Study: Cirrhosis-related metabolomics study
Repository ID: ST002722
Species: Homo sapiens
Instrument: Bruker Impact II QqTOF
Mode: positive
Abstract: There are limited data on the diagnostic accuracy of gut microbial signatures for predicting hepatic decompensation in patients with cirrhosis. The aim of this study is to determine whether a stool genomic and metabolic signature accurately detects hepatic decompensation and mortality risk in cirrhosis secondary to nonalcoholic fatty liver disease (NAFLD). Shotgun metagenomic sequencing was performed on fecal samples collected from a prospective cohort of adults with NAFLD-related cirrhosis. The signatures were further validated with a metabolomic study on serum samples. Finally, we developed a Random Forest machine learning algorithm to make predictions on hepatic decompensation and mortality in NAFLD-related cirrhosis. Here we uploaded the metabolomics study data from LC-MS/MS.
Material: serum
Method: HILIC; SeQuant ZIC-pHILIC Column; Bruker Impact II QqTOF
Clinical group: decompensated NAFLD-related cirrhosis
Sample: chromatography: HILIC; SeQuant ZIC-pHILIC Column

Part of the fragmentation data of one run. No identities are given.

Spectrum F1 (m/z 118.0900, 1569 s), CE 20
peaks = [(118.091,100.0)]

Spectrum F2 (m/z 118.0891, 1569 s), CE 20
peaks = [(118.091,100.0)]

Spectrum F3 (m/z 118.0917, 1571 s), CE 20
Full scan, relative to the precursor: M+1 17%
peaks = [(118.091,100.0)]

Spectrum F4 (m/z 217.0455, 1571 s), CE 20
peaks = [(98.979,100.0),(116.991,45.5),(135.001,31.2)]

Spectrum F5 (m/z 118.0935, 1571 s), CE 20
peaks = [(118.091,100.0)]

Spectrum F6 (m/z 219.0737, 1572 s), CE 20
peaks = [(98.978,100.0),(116.990,50.0)]

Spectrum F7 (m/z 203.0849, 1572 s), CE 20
peaks = [(101.013,100.0),(119.024,98.1)]

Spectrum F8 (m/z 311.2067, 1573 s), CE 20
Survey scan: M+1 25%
peaks = [(311.206,100.0)]

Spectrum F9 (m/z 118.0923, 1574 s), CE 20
peaks = [(118.091,100.0)]

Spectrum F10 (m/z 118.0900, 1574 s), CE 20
peaks = [(118.091,100.0)]

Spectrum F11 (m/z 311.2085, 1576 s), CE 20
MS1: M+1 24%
peaks = [(311.206,100.0)]

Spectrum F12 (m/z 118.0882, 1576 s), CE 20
peaks = [(118.090,100.0)]

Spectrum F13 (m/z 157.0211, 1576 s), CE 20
peaks = [(98.979,100.0)]

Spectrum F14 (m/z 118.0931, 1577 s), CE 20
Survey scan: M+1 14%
peaks = [(118.090,100.0)]

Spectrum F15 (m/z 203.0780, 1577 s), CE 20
peaks = [(101.013,59.9),(119.023,100.0),(137.035,58.2)]

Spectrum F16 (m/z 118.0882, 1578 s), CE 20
peaks = [(118.091,100.0)]

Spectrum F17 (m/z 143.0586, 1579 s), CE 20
peaks = [(83.025,100.0)]

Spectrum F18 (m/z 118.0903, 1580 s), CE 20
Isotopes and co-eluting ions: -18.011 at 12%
peaks = [(118.091,100.0)]

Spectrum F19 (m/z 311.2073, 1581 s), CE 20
peaks = [(311.207,100.0)]

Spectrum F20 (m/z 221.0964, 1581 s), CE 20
peaks = [(98.979,100.0)]

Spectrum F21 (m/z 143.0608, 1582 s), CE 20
peaks = [(83.025,100.0)]

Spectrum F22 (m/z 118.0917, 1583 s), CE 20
peaks = [(118.091,100.0)]

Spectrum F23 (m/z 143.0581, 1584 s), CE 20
peaks = [(83.025,100.0)]

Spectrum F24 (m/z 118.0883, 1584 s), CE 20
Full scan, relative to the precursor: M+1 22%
peaks = [(118.091,100.0)]

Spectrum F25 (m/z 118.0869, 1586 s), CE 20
peaks = [(118.090,100.0)]

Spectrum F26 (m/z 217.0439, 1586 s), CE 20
peaks = [(98.979,100.0)]

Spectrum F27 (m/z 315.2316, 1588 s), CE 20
peaks = [(315.239,100.0)]

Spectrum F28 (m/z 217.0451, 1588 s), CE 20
peaks = [(98.979,100.0),(116.992,29.3)]

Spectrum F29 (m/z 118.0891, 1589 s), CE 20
peaks = [(118.090,100.0)]

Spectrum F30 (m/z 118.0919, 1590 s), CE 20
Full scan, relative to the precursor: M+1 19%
peaks = [(118.090,100.0)]

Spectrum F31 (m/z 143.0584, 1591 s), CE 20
peaks = [(83.024,100.0)]

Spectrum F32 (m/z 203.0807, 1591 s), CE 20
peaks = [(101.012,100.0),(119.024,74.2)]

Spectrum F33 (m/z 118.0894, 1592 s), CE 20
peaks = [(118.091,100.0)]

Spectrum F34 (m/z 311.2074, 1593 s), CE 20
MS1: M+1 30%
peaks = [(311.207,100.0)]

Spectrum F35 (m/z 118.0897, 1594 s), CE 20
peaks = [(118.090,100.0)]

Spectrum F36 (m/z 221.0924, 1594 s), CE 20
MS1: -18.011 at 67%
peaks = [(98.979,100.0)]

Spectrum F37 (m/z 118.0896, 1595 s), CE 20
peaks = [(118.091,100.0)]

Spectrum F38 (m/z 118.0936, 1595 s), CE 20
peaks = [(118.090,100.0)]

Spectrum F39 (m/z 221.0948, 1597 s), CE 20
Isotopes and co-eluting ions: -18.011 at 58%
peaks = [(98.979,100.0)]

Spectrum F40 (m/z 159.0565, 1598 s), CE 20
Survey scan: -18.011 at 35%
peaks = [(98.980,100.0)]

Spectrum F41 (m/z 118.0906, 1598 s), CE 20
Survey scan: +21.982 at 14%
peaks = [(118.091,100.0)]

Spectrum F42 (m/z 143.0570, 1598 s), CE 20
peaks = [(83.025,100.0)]

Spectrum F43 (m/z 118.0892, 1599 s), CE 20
peaks = [(118.090,100.0)]

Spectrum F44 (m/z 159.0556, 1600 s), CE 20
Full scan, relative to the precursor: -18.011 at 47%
peaks = [(98.979,100.0)]

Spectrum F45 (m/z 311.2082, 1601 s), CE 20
peaks = [(311.208,100.0)]

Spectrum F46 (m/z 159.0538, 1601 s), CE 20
peaks = [(98.980,100.0)]

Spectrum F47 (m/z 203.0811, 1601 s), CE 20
peaks = [(101.012,100.0),(119.024,76.1)]

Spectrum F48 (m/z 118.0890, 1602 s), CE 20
peaks = [(118.090,100.0)]

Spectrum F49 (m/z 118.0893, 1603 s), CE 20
peaks = [(118.091,100.0)]

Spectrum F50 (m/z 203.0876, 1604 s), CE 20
peaks = [(101.012,100.0),(119.023,93.7),(137.035,97.4)]

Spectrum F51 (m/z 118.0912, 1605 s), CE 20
peaks = [(118.090,100.0)]

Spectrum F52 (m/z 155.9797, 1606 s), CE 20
peaks = [(98.979,100.0)]

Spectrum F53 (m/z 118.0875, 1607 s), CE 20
peaks = [(118.090,100.0)]

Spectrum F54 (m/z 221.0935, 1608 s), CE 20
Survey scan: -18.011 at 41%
peaks = [(98.979,100.0)]

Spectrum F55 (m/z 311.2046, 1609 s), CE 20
peaks = [(311.206,100.0)]

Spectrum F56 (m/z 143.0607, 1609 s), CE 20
peaks = [(83.025,100.0)]

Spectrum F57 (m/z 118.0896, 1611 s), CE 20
peaks = [(118.090,100.0)]

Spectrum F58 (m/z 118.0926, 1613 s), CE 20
peaks = [(118.091,100.0)]

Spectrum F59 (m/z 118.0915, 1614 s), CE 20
peaks = [(118.091,100.0)]

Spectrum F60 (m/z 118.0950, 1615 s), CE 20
peaks = [(118.091,100.0)]

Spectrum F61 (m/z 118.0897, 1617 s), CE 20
peaks = [(118.091,100.0)]

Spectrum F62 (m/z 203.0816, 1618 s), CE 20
peaks = [(101.012,100.0),(119.024,79.0)]

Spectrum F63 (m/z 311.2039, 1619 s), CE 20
peaks = [(223.117,38.1),(311.207,100.0)]

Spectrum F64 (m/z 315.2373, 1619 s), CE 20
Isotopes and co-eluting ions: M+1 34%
peaks = [(315.240,100.0)]

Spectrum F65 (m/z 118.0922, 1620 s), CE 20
peaks = [(118.091,100.0)]

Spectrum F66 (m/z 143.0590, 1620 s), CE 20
peaks = [(83.025,100.0)]

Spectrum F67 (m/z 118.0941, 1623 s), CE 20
peaks = [(118.091,100.0)]

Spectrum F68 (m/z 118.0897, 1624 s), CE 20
peaks = [(118.092,100.0)]

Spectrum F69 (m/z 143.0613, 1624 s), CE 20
peaks = [(83.026,100.0)]

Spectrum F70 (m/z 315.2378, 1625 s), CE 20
peaks = [(315.241,100.0)]

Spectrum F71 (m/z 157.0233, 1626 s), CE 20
peaks = [(98.979,100.0)]

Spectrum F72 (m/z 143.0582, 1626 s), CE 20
peaks = [(83.025,100.0)]

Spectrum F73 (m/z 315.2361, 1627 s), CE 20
peaks = [(315.238,100.0)]

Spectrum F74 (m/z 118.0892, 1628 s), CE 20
peaks = [(118.091,100.0)]

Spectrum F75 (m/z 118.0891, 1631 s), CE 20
peaks = [(118.091,100.0)]

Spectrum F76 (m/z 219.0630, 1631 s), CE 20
peaks = [(98.980,100.0),(116.990,34.9)]

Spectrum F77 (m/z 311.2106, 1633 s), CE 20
peaks = [(311.208,100.0)]

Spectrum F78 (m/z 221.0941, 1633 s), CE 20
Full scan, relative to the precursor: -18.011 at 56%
peaks = [(98.978,100.0)]

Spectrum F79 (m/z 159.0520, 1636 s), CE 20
peaks = [(98.981,100.0)]

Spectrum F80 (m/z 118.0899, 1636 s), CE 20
peaks = [(118.091,100.0)]

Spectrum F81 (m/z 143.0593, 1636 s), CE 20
peaks = [(83.025,100.0)]

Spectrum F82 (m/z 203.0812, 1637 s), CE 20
peaks = [(101.013,100.0),(119.023,88.4),(137.035,62.8)]

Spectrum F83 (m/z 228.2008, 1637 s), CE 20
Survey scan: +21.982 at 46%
peaks = [(95.090,100.0)]

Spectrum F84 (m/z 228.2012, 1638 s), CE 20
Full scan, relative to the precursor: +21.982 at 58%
peaks = [(95.089,100.0),(109.106,59.2)]

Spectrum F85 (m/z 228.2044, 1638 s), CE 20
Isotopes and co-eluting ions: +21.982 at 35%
peaks = [(95.088,100.0)]

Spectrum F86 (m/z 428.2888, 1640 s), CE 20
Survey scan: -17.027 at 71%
peaks = [(313.283,100.0),(393.246,88.5)]

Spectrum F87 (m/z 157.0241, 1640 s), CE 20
peaks = [(98.979,100.0)]

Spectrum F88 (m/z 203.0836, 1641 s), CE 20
peaks = [(101.013,67.0),(119.023,100.0),(137.034,47.5)]

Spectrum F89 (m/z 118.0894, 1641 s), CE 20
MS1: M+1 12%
peaks = [(118.092,100.0)]

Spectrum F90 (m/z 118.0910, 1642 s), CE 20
peaks = [(118.091,100.0)]

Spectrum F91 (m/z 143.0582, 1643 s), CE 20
peaks = [(83.025,100.0)]

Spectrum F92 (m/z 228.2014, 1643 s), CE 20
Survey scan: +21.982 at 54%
peaks = [(67.057,52.8),(81.074,62.5),(83.089,56.7),(95.089,100.0)]

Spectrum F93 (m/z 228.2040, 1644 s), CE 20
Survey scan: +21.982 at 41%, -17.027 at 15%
peaks = [(67.058,72.2),(69.073,37.3),(81.074,53.9),(95.089,100.0),(97.105,34.7),(109.105,49.1)]

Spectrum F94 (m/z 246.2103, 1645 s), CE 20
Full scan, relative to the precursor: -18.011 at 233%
peaks = [(246.213,100.0)]

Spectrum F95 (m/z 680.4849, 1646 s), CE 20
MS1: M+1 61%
peaks = [(663.464,100.0),(664.471,41.7)]

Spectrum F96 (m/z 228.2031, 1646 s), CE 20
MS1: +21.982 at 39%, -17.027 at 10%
peaks = [(67.058,33.1),(69.073,21.8),(81.074,54.2),(83.089,44.0),(95.089,100.0),(109.105,43.8),(175.151,25.3)]

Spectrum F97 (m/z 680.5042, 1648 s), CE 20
peaks = [(607.401,12.2),(663.463,100.0),(664.469,37.6),(665.477,13.4)]

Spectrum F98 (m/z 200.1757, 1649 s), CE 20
peaks = [(81.073,100.0),(95.089,61.4),(101.011,68.1)]

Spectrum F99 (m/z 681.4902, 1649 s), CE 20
peaks = [(607.398,19.9),(663.464,100.0),(664.466,53.2),(665.475,16.1)]

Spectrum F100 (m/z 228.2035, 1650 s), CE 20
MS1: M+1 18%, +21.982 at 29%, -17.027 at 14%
peaks = [(67.058,41.4),(69.073,30.2),(81.074,50.1),(83.090,37.6),(95.090,100.0),(97.105,19.7),(107.090,12.5),(109.106,74.1),(175.154,15.0),(193.164,21.0)]

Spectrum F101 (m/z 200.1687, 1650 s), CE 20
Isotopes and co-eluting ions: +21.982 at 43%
peaks = [(95.089,100.0),(119.023,94.9)]

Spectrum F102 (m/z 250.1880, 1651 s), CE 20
peaks = [(149.028,39.0),(250.185,100.0)]

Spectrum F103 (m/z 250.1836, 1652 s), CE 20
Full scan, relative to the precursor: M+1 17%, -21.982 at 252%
peaks = [(250.184,100.0)]

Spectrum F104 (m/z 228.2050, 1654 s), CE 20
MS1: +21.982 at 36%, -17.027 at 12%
peaks = [(67.057,34.1),(69.073,32.0),(81.073,51.5),(83.090,37.0),(93.073,14.7),(95.089,100.0),(97.105,29.1),(109.106,54.2),(175.154,21.6),(193.165,13.8)]

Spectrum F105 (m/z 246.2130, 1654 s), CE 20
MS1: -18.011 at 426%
peaks = [(246.212,100.0)]

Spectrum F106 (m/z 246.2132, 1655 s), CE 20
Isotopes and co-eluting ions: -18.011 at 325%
peaks = [(95.088,34.4),(246.211,100.0)]

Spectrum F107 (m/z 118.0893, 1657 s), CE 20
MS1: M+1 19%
peaks = [(118.092,100.0)]

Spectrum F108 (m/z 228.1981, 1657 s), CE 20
peaks = [(67.058,35.5),(69.073,22.3),(81.073,40.0),(83.089,27.5),(93.074,10.4),(95.089,100.0),(97.105,16.4),(109.106,46.0),(175.154,14.8),(193.165,10.2)]

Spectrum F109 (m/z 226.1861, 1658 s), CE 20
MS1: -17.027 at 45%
peaks = [(67.058,47.0),(69.074,28.4),(81.074,35.6),(83.089,40.5),(95.090,100.0),(97.105,29.2),(109.106,53.3),(175.153,24.0)]

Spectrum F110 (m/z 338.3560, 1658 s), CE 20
peaks = [(338.349,100.0)]

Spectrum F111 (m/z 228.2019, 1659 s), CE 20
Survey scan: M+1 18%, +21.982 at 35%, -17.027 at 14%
peaks = [(67.058,41.7),(69.073,27.6),(81.074,33.8),(83.089,32.2),(95.089,100.0),(97.068,13.0),(97.105,18.4),(109.106,55.8),(123.121,12.0),(175.153,20.4)]

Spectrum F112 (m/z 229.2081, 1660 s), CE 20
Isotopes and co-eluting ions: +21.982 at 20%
peaks = [(67.057,45.3),(69.073,26.1),(81.073,70.5),(83.090,34.7),(95.090,100.0),(97.105,23.9),(109.106,46.9),(175.153,33.9),(193.165,13.1)]

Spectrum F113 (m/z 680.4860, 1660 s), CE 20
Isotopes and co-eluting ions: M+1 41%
peaks = [(663.465,100.0),(664.470,53.9)]

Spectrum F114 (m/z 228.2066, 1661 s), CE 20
peaks = [(67.057,38.9),(69.074,30.5),(81.074,43.8),(83.090,35.9),(85.069,14.4),(95.089,100.0),(97.104,20.4),(109.106,62.5),(175.154,19.7)]

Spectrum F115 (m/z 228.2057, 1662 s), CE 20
peaks = [(67.058,36.4),(69.073,27.5),(81.073,36.4),(83.089,40.7),(95.089,100.0),(97.105,21.2),(109.105,65.6),(175.154,33.3),(193.164,17.5)]

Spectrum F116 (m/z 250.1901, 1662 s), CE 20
peaks = [(250.186,100.0)]

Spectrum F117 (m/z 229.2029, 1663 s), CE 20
peaks = [(67.057,53.2),(69.073,20.1),(81.074,40.9),(83.090,38.7),(95.089,100.0),(96.093,16.2),(97.105,31.6),(109.106,53.9),(175.152,25.3),(193.164,17.7)]

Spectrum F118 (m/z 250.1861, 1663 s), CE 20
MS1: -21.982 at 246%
peaks = [(250.184,100.0)]
